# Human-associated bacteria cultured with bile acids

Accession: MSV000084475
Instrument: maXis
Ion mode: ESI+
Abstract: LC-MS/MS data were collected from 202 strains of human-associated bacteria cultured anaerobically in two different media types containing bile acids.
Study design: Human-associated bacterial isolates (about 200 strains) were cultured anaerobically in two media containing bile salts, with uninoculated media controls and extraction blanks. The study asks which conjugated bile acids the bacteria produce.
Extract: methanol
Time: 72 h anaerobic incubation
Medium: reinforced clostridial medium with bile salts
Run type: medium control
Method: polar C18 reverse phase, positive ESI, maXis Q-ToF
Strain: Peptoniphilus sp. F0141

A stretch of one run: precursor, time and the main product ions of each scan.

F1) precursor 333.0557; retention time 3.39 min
333.056|1000;
130.050|347;
244.991|80;
311.069|79;
86.078|76;
110.055|74;
177.039|71;
146.887|68;
154.917|68;
212.904|62;
171.046|59;
252.035|59;
324.002|59;
222.959|57;
123.990|55;
305.981|54;
216.005|52;
229.036|52;
239.994|52;
290.203|52;
305.047|48;
306.050|48;
259.241|46;
188.878|43;
129.087|42;
204.087|42;
99.969|35;
146.130|32

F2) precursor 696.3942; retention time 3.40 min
245.103|1000;
200.129|329;
342.174|169;
583.321|150;
246.108|126;
455.265|113;
228.121|98;
584.322|97;
638.347|83;
86.077|79;
169.120|64;
555.335|57;
101.051|51;
639.354|51;
537.300|49;
368.198|49;
486.273|48;
84.024|47;
472.292|47;
516.806|42;
620.340|42;
227.088|39;
427.268|39;
456.264|39;
217.124|38;
155.105|37;
229.123|37;
467.270|36

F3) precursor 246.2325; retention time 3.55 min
246.232|1000;
106.068|163;
228.223|128;
88.055|75;
102.074|73;
237.114|41;
202.205|32;
181.083|32;
185.099|31;
109.051|28;
220.991|28;
84.942|26;
124.066|26;
146.933|26;
154.058|25;
111.072|24;
107.062|24;
140.044|24;
148.069|22;
229.032|21;
113.969|20;
205.121|20;
199.090|20;
242.101|20;
153.006|19;
202.089|19;
200.060|19;
176.957|18

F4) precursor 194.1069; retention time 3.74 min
135.029|1000;
107.032|455;
133.055|144;
117.021|96;
182.913|96;
77.012|83;
148.097|78;
169.120|78;
105.052|76;
95.030|72;
154.925|68;
105.024|65;
116.981|48;
186.924|46

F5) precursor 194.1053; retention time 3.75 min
107.031|1000;
135.028|776;
194.104|224;
83.931|122;
140.940|99;
121.037|92;
129.003|90;
175.006|86;
95.040|81;
79.034|76;
87.918|76;
113.038|74;
84.940|72;
152.939|71;
113.052|67;
108.032|65;
175.037|63;
146.014|58

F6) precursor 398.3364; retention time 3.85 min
398.337|1000;
224.930|141;
171.070|132;
217.991|120;
382.160|93;
188.912|89;
313.935|89;
205.123|77;
129.087|76;
237.093|70;
164.929|69;
338.909|69;
121.047|67;
296.883|65;
379.011|65;
303.883|60;
256.857|58;
332.988|58;
240.866|57;
258.829|57;
378.758|57;
182.067|55;
221.156|55;
310.903|53;
225.856|50;
140.900|48;
226.080|48;
227.048|46

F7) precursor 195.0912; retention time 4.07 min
135.029|1000;
107.030|782;
82.913|90;
186.918|80;
120.062|76;
187.012|76;
169.123|73;
148.079|69;
95.030|67;
180.092|67;
77.018|65;
105.051|65;
100.058|60;
109.057|60;
125.067|60;
175.017|57;
188.954|57;
133.085|46

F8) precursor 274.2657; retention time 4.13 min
274.266|1000;
88.056|115;
106.068|114;
256.255|89;
102.073|75;
85.081|36;
212.235|26;
230.238|22;
257.253|20;
88.027|15;
121.081|13;
225.962|13;
98.043|13;
218.099|12;
223.102|12;
267.878|11;
149.077|11;
137.031|10;
195.892|10;
126.991|10;
144.007|10;
144.074|10;
178.908|10;
140.053|9;
207.056|9;
84.939|8;
100.053|8;
142.986|8

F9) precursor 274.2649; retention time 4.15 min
274.265|1000;
256.254|161;
88.056|128;
106.069|107;
102.073|61;
257.256|26;
230.239|18;
89.060|17;
85.081|13;
158.915|11;
212.224|8;
86.039|6;
107.073|6;
232.236|6

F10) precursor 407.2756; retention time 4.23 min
353.239|1000;
243.129|967;
335.229|573;
307.237|393;
197.123|379;
143.070|324;
211.133|316;
159.101|313;
199.132|313;
244.128|302;
84.062|280;
285.179|252;
175.134|233;
214.155|224;
213.159|211;
227.130|205;
205.110|188;
209.120|186;
245.143|183;
334.898|163;
354.241|161;
212.142|144;
259.156|136;
99.969|133;
266.153|133;
93.063|127;
185.130|127;
371.250|125

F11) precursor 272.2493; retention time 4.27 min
256.255|1000;
106.068|761;
230.231|668;
254.237|623;
88.058|429;
255.240|343;
102.074|291;
192.932|280;
86.039|187;
191.129|187;
107.971|183;
257.262|183;
200.941|168;
185.119|164;
185.878|164;
213.051|164;
185.040|157;
195.016|157;
176.922|153;
135.076|134;
147.050|131;
204.901|127;
210.950|127;
260.919|116;
76.908|112;
187.087|108;
231.239|108;
114.903|104

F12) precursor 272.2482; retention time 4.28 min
254.238|1000;
256.253|920;
88.057|534;
86.039|501;
106.068|492;
100.056|419;
255.245|275;
158.914|238;
102.073|177;
188.901|132;
183.058|111;
108.026|108;
176.953|108;
210.878|108;
270.321|104;
84.938|96;
228.219|96;
140.889|92;
186.208|89;
235.051|89;
97.056|87;
162.018|87;
166.967|87;
212.225|85;
206.919|80;
228.899|78;
230.238|78;
165.079|75
